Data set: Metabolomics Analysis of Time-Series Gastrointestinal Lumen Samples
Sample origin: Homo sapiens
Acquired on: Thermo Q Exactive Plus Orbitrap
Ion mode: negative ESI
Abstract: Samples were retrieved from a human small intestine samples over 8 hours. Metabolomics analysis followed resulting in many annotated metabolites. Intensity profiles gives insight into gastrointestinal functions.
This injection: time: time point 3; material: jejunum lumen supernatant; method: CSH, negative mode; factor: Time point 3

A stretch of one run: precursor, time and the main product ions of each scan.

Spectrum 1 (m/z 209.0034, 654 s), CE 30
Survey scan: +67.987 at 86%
76.969, 4; 127.000, 100; 141.015, 20; 166.983, 4; 191.055, 3

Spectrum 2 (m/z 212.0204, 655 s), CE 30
92.049, 29; 134.027, 5; 136.042, 20; 141.000, 31; 146.096, 48; 148.112, 100; 156.011, 21

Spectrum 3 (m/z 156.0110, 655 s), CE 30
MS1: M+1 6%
78.972, 3; 79.980, 5; 92.049, 49; 156.011, 100

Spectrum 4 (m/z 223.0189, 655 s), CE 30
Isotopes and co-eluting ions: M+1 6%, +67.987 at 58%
99.005, 6; 141.015, 100; 141.050, 4

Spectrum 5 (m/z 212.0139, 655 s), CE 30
92.049, 34; 134.026, 6; 136.042, 25; 141.000, 34; 146.096, 47; 148.112, 100; 156.011, 24

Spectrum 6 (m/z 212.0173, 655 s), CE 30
92.049, 29; 134.027, 5; 136.042, 23; 141.000, 36; 146.096, 53; 148.112, 100; 156.011, 24

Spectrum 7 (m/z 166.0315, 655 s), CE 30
102.637, 93; 108.058, 88; 131.735, 100

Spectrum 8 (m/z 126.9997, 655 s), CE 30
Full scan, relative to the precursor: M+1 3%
70.637, 97; 88.163, 90; 88.675, 100

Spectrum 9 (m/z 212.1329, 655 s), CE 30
92.049, 34; 134.027, 6; 136.042, 22; 141.000, 37; 146.096, 50; 148.112, 100; 156.011, 20; 212.136, 7

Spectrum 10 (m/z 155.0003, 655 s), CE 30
72.992, 100; 73.028, 23; 125.932, 6

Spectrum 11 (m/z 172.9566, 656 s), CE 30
154.946, 100; 172.957, 20

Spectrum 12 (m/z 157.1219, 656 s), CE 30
75.007, 36; 89.023, 10; 93.052, 5; 98.938, 25; 113.096, 3; 113.925, 100; 157.122, 98

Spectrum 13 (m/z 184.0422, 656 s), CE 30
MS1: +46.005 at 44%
75.108, 1; 76.968, 6; 94.979, 3; 98.054, 1; 164.015, 1; 166.031, 9; 182.027, 2; 184.042, 100

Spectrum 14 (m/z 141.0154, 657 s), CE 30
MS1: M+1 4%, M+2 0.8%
70.918, 88; 72.497, 100; 74.409, 98; 84.683, 92; 94.550, 91; 112.057, 98

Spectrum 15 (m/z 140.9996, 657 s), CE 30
105.347, 100

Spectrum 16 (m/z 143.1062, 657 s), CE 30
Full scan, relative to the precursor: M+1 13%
78.165, 12; 107.897, 13; 143.106, 100

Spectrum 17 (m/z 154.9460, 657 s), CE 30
72.992, 31; 73.028, 3; 87.053, 1; 94.979, 2; 95.049, 2; 123.978, 1; 154.946, 100

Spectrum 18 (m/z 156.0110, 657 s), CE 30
78.972, 3; 79.980, 4; 92.049, 49; 156.011, 100

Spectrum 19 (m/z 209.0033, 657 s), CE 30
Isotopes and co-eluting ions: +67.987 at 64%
76.968, 3; 127.000, 100; 127.036, 9; 141.015, 26; 166.983, 4; 201.760, 3

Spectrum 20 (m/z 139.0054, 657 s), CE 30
76.522, 4; 80.410, 5; 82.739, 4; 96.958, 100; 99.394, 4; 139.005, 29

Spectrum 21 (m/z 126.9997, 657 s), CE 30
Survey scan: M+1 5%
70.810, 89; 76.912, 88; 92.680, 90; 94.674, 98; 124.788, 100

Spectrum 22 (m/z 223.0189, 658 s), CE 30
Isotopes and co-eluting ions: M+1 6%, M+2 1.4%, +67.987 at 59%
99.005, 5; 141.015, 100; 141.051, 4

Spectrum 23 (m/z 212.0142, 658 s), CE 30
92.049, 33; 134.027, 5; 136.042, 24; 141.000, 32; 146.096, 51; 148.112, 100; 156.011, 20

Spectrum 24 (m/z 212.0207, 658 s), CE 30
92.049, 32; 134.027, 6; 136.042, 25; 141.000, 40; 146.096, 50; 148.112, 100; 156.011, 23

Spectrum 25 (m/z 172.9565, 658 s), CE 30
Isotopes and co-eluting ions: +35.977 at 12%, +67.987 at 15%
154.946, 100; 172.957, 20

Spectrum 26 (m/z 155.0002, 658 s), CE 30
72.992, 100; 73.028, 10; 87.007, 6; 93.938, 6; 111.081, 5; 147.818, 5

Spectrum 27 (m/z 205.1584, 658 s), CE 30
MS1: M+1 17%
112.140, 1; 162.892, 9; 203.180, 2; 205.159, 100

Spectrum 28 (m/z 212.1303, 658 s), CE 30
92.049, 31; 134.026, 5; 136.042, 24; 141.000, 30; 146.096, 49; 148.112, 100; 156.011, 24

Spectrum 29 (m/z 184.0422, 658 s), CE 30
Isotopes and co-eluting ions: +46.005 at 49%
76.968, 5; 94.979, 3; 96.945, 1; 121.092, 1; 164.015, 1; 166.032, 10; 182.026, 1; 184.042, 100

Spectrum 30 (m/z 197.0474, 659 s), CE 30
76.099, 21; 115.075, 33; 154.946, 45; 176.928, 100

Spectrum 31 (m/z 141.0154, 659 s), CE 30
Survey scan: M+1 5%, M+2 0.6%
79.891, 86; 84.097, 91; 108.932, 90; 109.918, 89; 110.867, 97; 125.008, 91; 129.150, 79; 133.135, 100

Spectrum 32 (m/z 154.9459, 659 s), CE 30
72.992, 32; 73.028, 2; 78.043, 1; 81.114, 1; 99.138, 2; 154.946, 100

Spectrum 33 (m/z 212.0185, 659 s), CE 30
92.049, 29; 136.042, 22; 141.000, 29; 146.096, 48; 148.112, 100; 156.011, 18

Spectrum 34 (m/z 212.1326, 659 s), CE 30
92.049, 38; 136.042, 24; 141.000, 33; 146.096, 50; 148.112, 100; 156.011, 22; 212.132, 6

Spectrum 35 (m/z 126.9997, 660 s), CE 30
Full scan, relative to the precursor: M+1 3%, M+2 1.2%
84.526, 100; 85.914, 90; 115.262, 97

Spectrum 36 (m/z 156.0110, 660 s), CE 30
78.972, 2; 79.980, 3; 92.049, 46; 156.011, 100

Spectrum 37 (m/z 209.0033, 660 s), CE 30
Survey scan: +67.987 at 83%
76.968, 4; 84.989, 4; 127.000, 100; 127.036, 3; 141.015, 20; 166.982, 3

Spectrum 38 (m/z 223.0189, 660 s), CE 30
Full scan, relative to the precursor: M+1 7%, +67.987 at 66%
99.005, 5; 141.015, 100; 141.051, 3

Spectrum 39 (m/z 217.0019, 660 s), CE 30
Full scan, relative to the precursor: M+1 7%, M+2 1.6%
132.981, 5; 156.941, 4; 174.991, 100; 217.002, 77

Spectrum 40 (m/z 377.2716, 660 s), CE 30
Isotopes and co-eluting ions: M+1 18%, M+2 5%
70.951, 37; 72.062, 40; 77.954, 35; 199.143, 100; 304.204, 46; 351.087, 37

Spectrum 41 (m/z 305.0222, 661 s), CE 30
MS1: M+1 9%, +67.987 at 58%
99.005, 3; 141.015, 100; 141.052, 4

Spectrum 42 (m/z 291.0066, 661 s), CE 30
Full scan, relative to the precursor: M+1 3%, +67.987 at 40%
127.000, 100; 141.015, 45; 232.924, 5

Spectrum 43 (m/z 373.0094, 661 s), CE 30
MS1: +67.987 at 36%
127.000, 100; 141.015, 71; 331.266, 8

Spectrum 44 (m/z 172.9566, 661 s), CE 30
154.946, 100; 172.957, 19

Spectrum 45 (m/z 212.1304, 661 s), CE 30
92.049, 29; 136.042, 25; 141.000, 34; 146.096, 44; 148.112, 100; 156.011, 22; 212.131, 5

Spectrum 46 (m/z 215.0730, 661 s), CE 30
93.052, 2; 138.037, 1; 142.995, 2; 143.999, 2; 147.099, 6; 149.115, 12; 154.946, 33; 172.957, 7; 196.993, 4; 215.073, 100

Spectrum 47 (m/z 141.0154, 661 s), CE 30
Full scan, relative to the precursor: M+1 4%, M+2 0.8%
72.973, 78; 73.931, 87; 84.941, 77; 87.119, 100; 91.919, 89; 103.015, 86; 103.091, 84; 103.119, 79; 130.162, 90; 137.124, 87

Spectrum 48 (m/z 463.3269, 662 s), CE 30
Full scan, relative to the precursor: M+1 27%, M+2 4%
133.145, 8; 198.028, 18; 198.049, 33; 217.002, 100; 304.197, 13; 308.021, 9; 403.307, 35; 426.775, 9

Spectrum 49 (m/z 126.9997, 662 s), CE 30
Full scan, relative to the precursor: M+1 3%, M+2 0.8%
75.331, 100

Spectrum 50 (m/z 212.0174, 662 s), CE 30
92.049, 31; 134.027, 6; 136.042, 20; 141.000, 33; 146.096, 49; 148.112, 100; 156.011, 16

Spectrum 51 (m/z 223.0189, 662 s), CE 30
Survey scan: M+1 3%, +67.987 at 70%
99.005, 4; 141.015, 100

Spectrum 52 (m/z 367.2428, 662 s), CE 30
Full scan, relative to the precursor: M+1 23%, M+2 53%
141.961, 8; 174.991, 17; 202.986, 100; 217.003, 81; 352.417, 9

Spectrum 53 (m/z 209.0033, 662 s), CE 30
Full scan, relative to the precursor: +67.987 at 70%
76.968, 4; 127.000, 100; 141.015, 20; 191.056, 3

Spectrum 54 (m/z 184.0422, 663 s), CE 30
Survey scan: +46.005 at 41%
76.968, 5; 94.979, 4; 102.065, 1; 148.021, 1; 166.032, 11; 182.026, 1; 184.042, 100

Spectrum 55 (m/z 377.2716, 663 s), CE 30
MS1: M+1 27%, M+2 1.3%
122.852, 79; 140.191, 99; 215.891, 88; 259.658, 100

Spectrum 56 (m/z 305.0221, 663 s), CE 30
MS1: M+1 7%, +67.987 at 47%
141.015, 100; 141.052, 4; 197.082, 4

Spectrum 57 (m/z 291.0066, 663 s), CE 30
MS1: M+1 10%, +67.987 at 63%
127.000, 100; 141.015, 47; 198.192, 4

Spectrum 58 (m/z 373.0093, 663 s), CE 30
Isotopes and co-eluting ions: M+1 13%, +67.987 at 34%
127.000, 100; 141.015, 65; 141.052, 6; 209.003, 4; 331.266, 11

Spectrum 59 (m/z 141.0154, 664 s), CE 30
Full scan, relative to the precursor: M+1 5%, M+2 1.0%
130.666, 100

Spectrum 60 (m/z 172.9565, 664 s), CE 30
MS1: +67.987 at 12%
154.946, 100; 172.957, 21

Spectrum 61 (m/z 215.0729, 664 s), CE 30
93.052, 2; 147.099, 6; 149.115, 12; 154.946, 40; 172.957, 5; 196.994, 5; 197.175, 4; 215.073, 100

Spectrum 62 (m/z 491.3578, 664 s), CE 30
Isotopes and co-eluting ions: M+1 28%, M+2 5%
87.055, 42; 203.184, 44; 391.234, 100; 409.240, 67; 464.987, 44

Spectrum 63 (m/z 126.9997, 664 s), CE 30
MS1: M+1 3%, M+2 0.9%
93.540, 92; 96.985, 88; 118.292, 100

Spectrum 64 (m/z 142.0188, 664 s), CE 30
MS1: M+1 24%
74.184, 95; 125.866, 100

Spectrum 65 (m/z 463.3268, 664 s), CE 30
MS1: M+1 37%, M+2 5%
205.940, 10; 217.002, 100; 217.038, 12; 239.734, 10; 331.266, 13; 403.305, 52

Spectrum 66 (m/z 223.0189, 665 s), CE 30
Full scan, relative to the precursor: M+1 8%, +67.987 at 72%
99.005, 3; 141.015, 100

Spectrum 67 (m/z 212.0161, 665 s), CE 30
92.049, 30; 134.027, 7; 136.042, 21; 141.000, 30; 146.096, 45; 148.112, 100; 156.011, 21

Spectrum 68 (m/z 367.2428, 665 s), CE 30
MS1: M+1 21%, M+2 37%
163.080, 7; 174.992, 36; 202.986, 100; 217.002, 79; 231.007, 7; 304.158, 7

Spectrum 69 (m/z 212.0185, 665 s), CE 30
92.049, 31; 134.027, 5; 136.042, 23; 141.000, 30; 146.096, 47; 148.112, 100; 156.011, 22

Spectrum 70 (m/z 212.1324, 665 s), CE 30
92.049, 35; 136.042, 24; 141.000, 35; 146.096, 48; 148.112, 100; 156.011, 22

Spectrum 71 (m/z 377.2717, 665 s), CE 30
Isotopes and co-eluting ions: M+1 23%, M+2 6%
201.186, 100; 254.489, 70

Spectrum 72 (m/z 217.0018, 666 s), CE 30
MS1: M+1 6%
132.980, 5; 156.942, 4; 174.991, 100; 217.002, 75

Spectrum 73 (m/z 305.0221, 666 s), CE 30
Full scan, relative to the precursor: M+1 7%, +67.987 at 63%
141.015, 100; 141.051, 4

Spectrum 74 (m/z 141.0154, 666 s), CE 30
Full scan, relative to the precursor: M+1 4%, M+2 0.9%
88.742, 100; 111.475, 91

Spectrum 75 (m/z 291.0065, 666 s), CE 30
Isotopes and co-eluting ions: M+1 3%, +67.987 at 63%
127.000, 100; 127.036, 4; 141.015, 41

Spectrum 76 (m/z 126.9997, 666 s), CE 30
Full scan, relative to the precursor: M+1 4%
92.691, 100

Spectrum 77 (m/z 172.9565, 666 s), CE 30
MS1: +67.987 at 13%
154.946, 100; 172.956, 21

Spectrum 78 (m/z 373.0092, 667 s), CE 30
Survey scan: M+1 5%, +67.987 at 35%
127.000, 100; 141.015, 77; 141.052, 5; 209.004, 5; 331.267, 10

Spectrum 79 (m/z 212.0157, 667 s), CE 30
92.049, 34; 136.042, 24; 141.000, 31; 146.096, 47; 148.112, 100; 156.011, 21

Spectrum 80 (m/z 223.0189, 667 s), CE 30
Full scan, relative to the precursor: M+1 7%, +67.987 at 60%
99.005, 4; 141.015, 100; 141.051, 3

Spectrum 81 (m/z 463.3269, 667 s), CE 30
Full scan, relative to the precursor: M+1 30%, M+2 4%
201.251, 16; 217.002, 100; 217.040, 10; 403.307, 14

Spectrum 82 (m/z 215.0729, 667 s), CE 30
93.052, 2; 138.038, 1; 143.999, 2; 147.099, 5; 149.115, 12; 154.946, 38; 159.010, 1; 172.957, 6; 196.992, 4; 215.073, 100

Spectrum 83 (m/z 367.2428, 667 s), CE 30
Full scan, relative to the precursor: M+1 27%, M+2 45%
174.991, 32; 202.986, 100; 217.001, 90; 217.038, 11; 273.315, 10; 332.960, 9

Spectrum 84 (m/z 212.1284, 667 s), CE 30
92.049, 35; 134.026, 6; 136.042, 27; 141.000, 36; 146.096, 51; 148.112, 100; 156.011, 23

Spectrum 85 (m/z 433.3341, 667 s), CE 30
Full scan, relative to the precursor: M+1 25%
87.007, 98; 203.177, 85; 205.153, 84; 250.000, 100

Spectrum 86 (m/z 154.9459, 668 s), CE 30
70.056, 1; 72.992, 27; 73.028, 5; 154.946, 100

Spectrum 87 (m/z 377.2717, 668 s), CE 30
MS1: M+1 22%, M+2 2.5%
125.847, 87; 132.084, 92; 201.175, 89; 311.978, 100

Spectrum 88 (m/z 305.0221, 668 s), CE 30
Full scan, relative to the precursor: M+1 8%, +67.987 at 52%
141.015, 100; 141.050, 5

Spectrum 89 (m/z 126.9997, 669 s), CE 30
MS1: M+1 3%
77.612, 100; 109.249, 94

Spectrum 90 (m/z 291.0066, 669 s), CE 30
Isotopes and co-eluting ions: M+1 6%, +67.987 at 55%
127.000, 100; 141.015, 42; 232.924, 4

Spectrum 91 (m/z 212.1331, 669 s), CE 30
92.049, 36; 136.042, 29; 141.000, 32; 146.096, 43; 148.112, 100; 156.011, 24; 212.135, 9

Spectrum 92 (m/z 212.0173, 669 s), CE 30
92.049, 29; 136.042, 24; 141.000, 30; 146.096, 43; 148.112, 100; 156.011, 25

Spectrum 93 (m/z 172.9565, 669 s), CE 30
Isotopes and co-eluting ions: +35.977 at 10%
154.946, 100; 172.956, 21

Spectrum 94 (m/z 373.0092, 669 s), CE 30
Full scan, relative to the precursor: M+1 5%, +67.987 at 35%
127.000, 100; 141.015, 65; 141.052, 5; 331.265, 7

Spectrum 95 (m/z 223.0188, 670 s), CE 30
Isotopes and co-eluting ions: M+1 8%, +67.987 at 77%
99.005, 4; 141.015, 100; 141.052, 4

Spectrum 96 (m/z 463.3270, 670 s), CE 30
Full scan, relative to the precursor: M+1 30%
87.987, 9; 118.152, 8; 201.258, 10; 217.001, 100; 329.399, 9; 378.101, 9; 403.305, 36

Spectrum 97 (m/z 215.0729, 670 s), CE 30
93.052, 1; 138.038, 1; 142.996, 2; 143.999, 1; 147.100, 5; 149.115, 12; 154.946, 36; 172.957, 6; 196.992, 2; 215.073, 100

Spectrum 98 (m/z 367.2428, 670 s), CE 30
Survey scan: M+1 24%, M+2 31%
124.926, 7; 174.991, 27; 202.986, 100; 203.024, 9; 217.002, 62; 238.223, 7; 257.876, 7; 304.188, 9; 364.030, 8

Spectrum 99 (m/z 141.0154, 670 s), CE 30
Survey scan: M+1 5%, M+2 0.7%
73.969, 88; 79.047, 77; 81.929, 100; 133.291, 91

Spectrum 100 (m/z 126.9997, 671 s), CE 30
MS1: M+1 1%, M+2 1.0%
71.021, 77; 74.991, 90; 83.980, 100

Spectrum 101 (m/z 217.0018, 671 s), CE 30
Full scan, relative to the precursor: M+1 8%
132.980, 5; 156.942, 4; 174.991, 100; 217.002, 74

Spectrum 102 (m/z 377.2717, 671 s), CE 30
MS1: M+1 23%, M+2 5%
130.392, 42; 160.862, 37; 199.139, 100; 199.157, 47

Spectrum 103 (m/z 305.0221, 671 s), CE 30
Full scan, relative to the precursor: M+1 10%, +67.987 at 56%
141.015, 100; 141.050, 4

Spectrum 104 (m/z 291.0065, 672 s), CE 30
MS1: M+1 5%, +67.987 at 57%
127.000, 100; 127.036, 4; 141.015, 42; 141.052, 4; 232.923, 4

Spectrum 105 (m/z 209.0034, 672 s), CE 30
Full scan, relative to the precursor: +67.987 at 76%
99.005, 3; 127.000, 100; 127.036, 3; 141.016, 24; 191.056, 3

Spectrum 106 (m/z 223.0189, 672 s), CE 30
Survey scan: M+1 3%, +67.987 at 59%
99.004, 4; 141.015, 100; 141.050, 4

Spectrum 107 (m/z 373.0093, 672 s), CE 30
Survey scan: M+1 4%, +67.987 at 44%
127.000, 100; 127.036, 4; 141.015, 72; 141.052, 5; 209.004, 4; 331.266, 10

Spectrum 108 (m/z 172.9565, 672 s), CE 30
154.946, 100; 172.957, 20

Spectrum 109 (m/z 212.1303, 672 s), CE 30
92.049, 30; 134.027, 6; 136.042, 22; 141.000, 31; 146.096, 47; 148.112, 100; 156.011, 19

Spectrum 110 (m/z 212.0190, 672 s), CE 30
92.049, 33; 134.027, 6; 136.042, 26; 141.000, 33; 146.096, 48; 148.112, 100; 156.011, 23

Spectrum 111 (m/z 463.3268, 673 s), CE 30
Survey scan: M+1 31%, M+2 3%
154.193, 7; 194.175, 6; 202.136, 6; 217.002, 100; 229.096, 6; 299.002, 7; 403.306, 37

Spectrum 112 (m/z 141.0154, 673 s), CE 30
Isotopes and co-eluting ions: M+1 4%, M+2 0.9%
74.978, 72; 77.901, 78; 83.990, 75; 84.941, 85; 86.031, 76; 87.072, 78; 115.092, 100; 119.009, 82; 127.949, 80; 128.878, 88

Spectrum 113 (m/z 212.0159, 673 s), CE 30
92.049, 33; 134.026, 5; 136.042, 22; 141.000, 35; 146.096, 46; 148.112, 100; 156.011, 20

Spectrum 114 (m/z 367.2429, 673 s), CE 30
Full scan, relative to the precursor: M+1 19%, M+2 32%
174.991, 13; 190.013, 9; 202.986, 100; 203.190, 12; 217.002, 99; 288.810, 9; 290.175, 9; 328.779, 8

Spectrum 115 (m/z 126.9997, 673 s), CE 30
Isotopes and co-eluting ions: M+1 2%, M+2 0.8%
87.968, 100

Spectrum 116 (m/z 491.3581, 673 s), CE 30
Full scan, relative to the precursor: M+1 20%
84.957, 18; 128.915, 20; 162.972, 21; 175.863, 19; 201.246, 27; 326.978, 26; 391.233, 100; 409.245, 99

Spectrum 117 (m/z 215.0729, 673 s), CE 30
93.052, 2; 138.038, 1; 143.998, 1; 147.100, 6; 149.115, 11; 154.946, 34; 159.009, 1; 172.956, 6; 196.993, 5; 215.073, 100

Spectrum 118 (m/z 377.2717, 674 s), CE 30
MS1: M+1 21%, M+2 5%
122.925, 49; 199.133, 98; 199.152, 100; 244.780, 52; 307.841, 51
